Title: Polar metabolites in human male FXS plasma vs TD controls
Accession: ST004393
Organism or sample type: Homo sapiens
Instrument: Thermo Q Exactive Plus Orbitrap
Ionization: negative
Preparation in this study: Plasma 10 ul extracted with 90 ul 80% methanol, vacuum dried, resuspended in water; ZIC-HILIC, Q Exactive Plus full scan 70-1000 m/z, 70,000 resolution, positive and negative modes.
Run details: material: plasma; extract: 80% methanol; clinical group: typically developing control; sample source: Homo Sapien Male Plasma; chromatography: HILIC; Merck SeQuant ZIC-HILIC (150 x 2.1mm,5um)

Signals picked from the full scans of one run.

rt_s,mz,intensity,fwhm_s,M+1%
840,118.004,8.8e4,26,-
840,115.014,8.2e4,10,-
840,180.077,8.1e4,38,-
840,149.054,8.1e4,19,-
840,141.066,8.0e4,137,-
840,218.068,7.8e4,38,-
840,219.088,7.6e4,7,-
840,123.030,7.5e4,23,-
840,207.088,7.4e4,10,-
840,126.030,6.9e4,14,-
840,174.041,6.8e4,12,-
840,141.030,6.7e4,7,-
841,172.949,1.1e5,7,-
841,155.035,8.9e4,13,-
844,162.959,7.1e4,117,-
847,133.051,6.2e5,7,-
847,76.003,1.3e5,12,-
847,199.073,1.1e5,30,-
847,117.045,9.3e4,42,-
847,115.029,9.0e4,14,-
847,104.024,8.9e4,10,-
847,182.046,8.4e4,51,-
847,212.057,8.3e4,12,-
847,192.078,7.1e4,19,-
847,136.014,7.0e4,6,-
847,94.040,7.0e4,12,-
847,167.057,6.6e4,62,-
851,94.992,6.6e5,6,-
855,94.976,1.5e5,6,-
857,172.949,1.1e5,13,-
860,178.072,7.6e4,51,-
861,133.051,4.7e5,13,-
861,189.041,7.5e4,55,-
861,115.029,7.5e4,28,-
861,192.078,7.4e4,10,-
861,123.030,6.9e4,6,-
863,109.003,7.2e4,19,-
866,219.088,7.2e4,42,-
867,172.950,1.1e5,13,-
867,175.953,7.7e4,75,-
870,115.014,7.9e4,10,-
871,72.992,7.6e4,41,-
873,94.976,1.5e5,10,-
873,96.044,7.3e4,28,-
874,131.035,6.3e5,6,-
874,133.051,5.8e5,22,-
874,94.003,2.3e5,25,-
874,97.003,9.5e4,36,-
874,94.040,9.1e4,19,-
874,84.019,8.9e4,23,-
874,168.041,6.9e4,20,-
876,101.005,2.0e5,13,-
877,131.034,7.8e5,20,-
877,144.995,1.9e5,12,-
879,118.004,6.9e4,19,-
880,123.030,8.1e4,16,-
880,180.077,7.4e4,7,-
880,174.041,6.8e4,14,-
882,94.983,1.8e5,6,-
882,94.976,1.3e5,7,-
884,131.034,7.4e5,10,-
887,146.045,7.8e4,39,-
890,94.992,7.8e5,10,-
890,94.976,1.7e5,10,-
892,118.050,8.0e4,103,-
895,131.035,7.7e5,7,-
899,172.949,1.1e5,12,-
899,109.003,6.6e4,13,-
900,104.024,8.4e4,16,-
900,168.041,7.0e4,19,-
902,94.992,8.1e5,12,-
902,192.077,7.8e4,64,-
902,182.056,7.0e4,17,-
903,133.051,6.3e5,19,-
903,147.030,1.6e5,55,-
903,132.019,1.4e5,52,-
903,199.073,1.0e5,54,-
903,142.040,1.0e5,36,-
903,217.073,9.6e4,38,-
903,155.036,8.6e4,52,-
903,189.041,8.5e4,30,-
903,149.054,8.0e4,41,-
903,212.057,7.8e4,43,-
903,163.050,7.6e4,35,-
903,115.014,6.8e4,17,-
905,144.019,8.8e4,22,-
905,180.077,8.3e4,54,-
905,188.093,8.2e4,46,-
905,115.029,8.1e4,46,-
905,178.072,7.5e4,25,-
905,107.060,6.8e4,7,-
908,89.036,8.6e4,81,-
908,164.071,6.9e4,23,-
909,219.088,7.7e4,51,-
909,138.055,6.9e4,181,-
909,93.045,6.7e4,10,-
910,162.959,6.9e4,32,-
912,170.081,7.0e4,38,-
915,133.051,6.2e5,20,-
915,176.082,1.0e5,55,-
915,182.046,8.5e4,33,-
915,174.041,7.9e4,10,-
915,172.070,7.1e4,19,-
915,164.065,7.0e4,12,-
915,146.045,6.6e4,46,-
916,118.004,8.4e4,35,-
916,207.088,7.0e4,30,-
921,131.034,8.3e5,22,6
921,172.950,9.3e4,10,-
921,94.040,7.4e4,36,-
928,84.019,1.0e5,41,-
935,94.976,1.4e5,7,-
937,133.051,5.1e5,17,-
937,174.041,8.0e4,10,-
937,172.070,6.9e4,14,-
938,94.976,1.1e5,9,-
941,76.003,1.2e5,17,-
941,98.035,1.2e5,65,-
941,141.030,1.1e5,93,-
941,167.057,9.1e4,12,-
941,118.004,8.0e4,16,-
941,109.003,7.9e4,17,-
945,182.046,8.0e4,14,-
945,215.068,6.9e4,7,-
945,564.855,6.5e4,120,-
947,170.046,1.0e5,12,-
947,126.030,9.6e4,35,-
947,149.054,8.3e4,13,-
947,155.035,8.2e4,10,-
950,172.949,8.8e4,7,-
951,182.056,7.1e4,7,-
954,486.878,1.9e5,97,-
954,172.950,8.8e4,10,-
958,170.082,6.7e4,19,-
960,158.126,7.7e4,114,-
961,640.836,7.0e4,122,39
963,155.035,1.3e5,12,-
963,215.093,9.5e4,10,-
963,115.029,8.7e4,10,-
963,158.054,8.3e4,7,-
963,206.068,7.0e4,23,-
963,188.046,7.0e4,6,-
963,215.057,6.9e4,10,-
963,218.104,6.8e4,12,-
963,145.040,6.6e4,12,-
964,94.976,1.4e5,9,-
964,123.030,1.3e5,28,-
964,118.004,1.2e5,10,-
964,115.014,1.2e5,10,-
964,189.041,1.2e5,12,-
964,136.014,1.1e5,13,-
964,84.019,1.1e5,33,-
964,219.088,1.1e5,23,-
964,123.038,1.0e5,10,-
964,182.046,9.6e4,10,-
964,94.040,9.4e4,25,-
964,221.068,9.2e4,7,-
964,144.019,8.9e4,7,-
964,188.093,8.8e4,23,-
964,207.088,8.5e4,43,-
964,108.032,8.2e4,7,-
964,187.073,8.2e4,7,-
964,194.057,8.1e4,12,-
964,146.045,8.1e4,16,-
964,215.068,7.5e4,6,-
964,220.084,7.4e4,7,-
964,127.014,7.3e4,10,-
964,137.071,7.0e4,29,-
964,201.089,6.7e4,19,-
964,169.061,6.6e4,7,-
964,93.045,6.5e4,23,-
964,544.847,1.1e5,118,31
966,172.949,8.8e4,13,-
967,562.858,2.7e5,116,34
967,485.880,2.7e5,113,-
968,466.870,1.9e5,107,-
973,172.951,7.1e4,7,-
974,133.051,5.6e5,14,-
974,341.109,6.4e5,3,-
976,131.035,7.6e5,7,-
976,144.019,6.7e4,14,-
981,118.004,6.8e4,12,-
981,206.068,6.8e4,14,-
981,219.088,6.6e4,14,-
